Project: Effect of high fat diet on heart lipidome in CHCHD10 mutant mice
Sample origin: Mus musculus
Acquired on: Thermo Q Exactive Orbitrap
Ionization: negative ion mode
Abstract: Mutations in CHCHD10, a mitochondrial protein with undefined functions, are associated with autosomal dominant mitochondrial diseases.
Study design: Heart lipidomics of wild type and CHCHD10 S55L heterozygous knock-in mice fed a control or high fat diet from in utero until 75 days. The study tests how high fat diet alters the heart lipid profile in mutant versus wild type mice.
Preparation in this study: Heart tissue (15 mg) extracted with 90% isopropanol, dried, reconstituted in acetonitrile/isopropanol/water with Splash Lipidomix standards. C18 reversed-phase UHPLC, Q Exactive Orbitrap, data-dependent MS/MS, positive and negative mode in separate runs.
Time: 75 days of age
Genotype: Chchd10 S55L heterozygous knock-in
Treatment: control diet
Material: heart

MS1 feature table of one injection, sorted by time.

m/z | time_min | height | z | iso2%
820.517 | 6.20 | 6.8e4 | - | -
249.978 | 6.20 | 6.1e4 | - | -
641.283 | 6.20 | 5.5e4 | - | -
1161.608 | 6.20 | 5.4e4 | - | -
615.279 | 6.20 | 5.2e4 | - | -
683.263 | 6.20 | 5.1e4 | - | -
271.055 | 6.20 | 4.4e4 | - | -
528.310 | 6.22 | 5.0e5 | 1 | -
540.296 | 6.22 | 2.3e5 | - | -
692.280 | 6.22 | 1.8e5 | - | -
666.276 | 6.22 | 1.2e5 | - | -
654.311 | 6.22 | 9.5e4 | - | -
753.242 | 6.22 | 7.5e4 | - | -
728.275 | 6.22 | 7.2e4 | - | -
677.280 | 6.22 | 6.9e4 | - | -
294.179 | 6.22 | 5.2e4 | - | -
1065.995 | 6.22 | 5.2e4 | - | -
687.280 | 6.22 | 4.9e4 | - | -
812.281 | 6.22 | 4.6e4 | - | -
806.263 | 6.24 | 8.9e4 | - | -
1068.723 | 6.25 | 5.3e5 | 1 | 21
1136.710 | 6.25 | 1.7e5 | 1 | 35
269.212 | 6.25 | 1.4e5 | 1 | -
645.334 | 6.25 | 8.4e4 | - | -
1153.697 | 6.25 | 6.9e4 | - | -
638.367 | 6.25 | 5.6e4 | 1 | -
325.275 | 6.25 | 4.9e4 | - | -
1085.713 | 6.27 | 1.2e5 | 1 | -
718.317 | 6.27 | 9.9e4 | - | -
321.210 | 6.27 | 7.3e4 | - | -
787.306 | 6.27 | 6.5e4 | - | -
1152.689 | 6.27 | 4.5e4 | - | -
657.352 | 6.29 | 2.7e5 | - | -
703.349 | 6.29 | 2.4e5 | 1 | -
658.370 | 6.29 | 2.4e5 | 1 | -
1169.770 | 6.29 | 2.2e5 | 1 | 29
1118.773 | 6.29 | 1.5e5 | 1 | -
777.352 | 6.29 | 1.4e5 | 1 | -
725.340 | 6.29 | 1.2e5 | - | -
1237.755 | 6.29 | 1.2e5 | - | -
640.371 | 6.29 | 1.2e5 | - | -
554.329 | 6.29 | 9.0e4 | - | -
1186.758 | 6.29 | 8.2e4 | - | -
714.470 | 6.29 | 7.3e4 | - | -
512.363 | 6.29 | 6.8e4 | - | -
794.341 | 6.29 | 6.0e4 | - | -
1091.752 | 6.29 | 6.0e4 | - | -
1081.717 | 6.29 | 5.9e4 | - | -
648.340 | 6.29 | 5.3e4 | - | -
1084.710 | 6.29 | 4.6e4 | - | -
709.366 | 6.31 | 5.0e5 | 1 | 9
1094.738 | 6.31 | 4.0e5 | 1 | 19
625.362 | 6.31 | 3.2e5 | 1 | -
506.325 | 6.31 | 2.9e5 | 1 | -
484.332 | 6.31 | 2.7e5 | - | -
1013.730 | 6.31 | 2.5e5 | 1 | -
631.349 | 6.31 | 2.1e5 | 1 | 32
1162.726 | 6.31 | 1.8e5 | 1 | -
691.001 | 6.31 | 1.8e5 | - | -
726.357 | 6.31 | 1.5e5 | - | -
721.320 | 6.31 | 1.4e5 | 1 | 31
693.348 | 6.31 | 1.4e5 | 1 | -
1006.686 | 6.31 | 1.3e5 | 1 | -
771.337 | 6.31 | 1.1e5 | 1 | -
521.283 | 6.31 | 1.1e5 | 1 | -
719.319 | 6.31 | 1.1e5 | - | -
1100.776 | 6.31 | 9.4e4 | - | -
569.355 | 6.31 | 8.4e4 | - | -
589.374 | 6.31 | 8.0e4 | - | -
1087.695 | 6.31 | 8.0e4 | 1 | -
1111.728 | 6.31 | 7.6e4 | - | -
288.292 | 6.31 | 6.4e4 | - | -
571.378 | 6.31 | 6.0e4 | - | -
437.267 | 6.31 | 6.0e4 | - | -
562.355 | 6.31 | 5.7e4 | - | -
793.328 | 6.31 | 5.6e4 | - | -
660.350 | 6.31 | 5.1e4 | - | -
1253.730 | 6.31 | 5.0e4 | - | -
687.371 | 6.31 | 4.8e4 | - | -
674.438 | 6.31 | 4.7e4 | - | -
226.996 | 6.31 | 4.5e4 | - | -
594.308 | 6.31 | 4.4e4 | - | -
646.338 | 6.31 | 4.3e4 | - | -
257.114 | 6.31 | 4.2e4 | - | -
617.416 | 6.31 | 4.1e4 | - | -
592.362 | 6.33 | 4.1e5 | 1 | -
599.320 | 6.33 | 3.7e5 | 1 | -
548.301 | 6.33 | 2.1e5 | 1 | -
584.339 | 6.33 | 1.2e5 | - | -
696.304 | 6.33 | 8.6e4 | - | -
699.336 | 6.33 | 5.7e4 | - | -
566.393 | 6.33 | 5.6e4 | - | -
547.285 | 6.33 | 4.4e4 | - | -
702.321 | 6.35 | 1.6e5 | 1 | -
1048.659 | 6.35 | 1.2e5 | 1 | -
651.326 | 6.35 | 8.7e4 | - | -
624.307 | 6.35 | 5.3e4 | - | -
636.340 | 6.35 | 4.8e4 | - | -
980.671 | 6.37 | 3.3e5 | 1 | 16
973.627 | 6.37 | 1.8e5 | 1 | 16
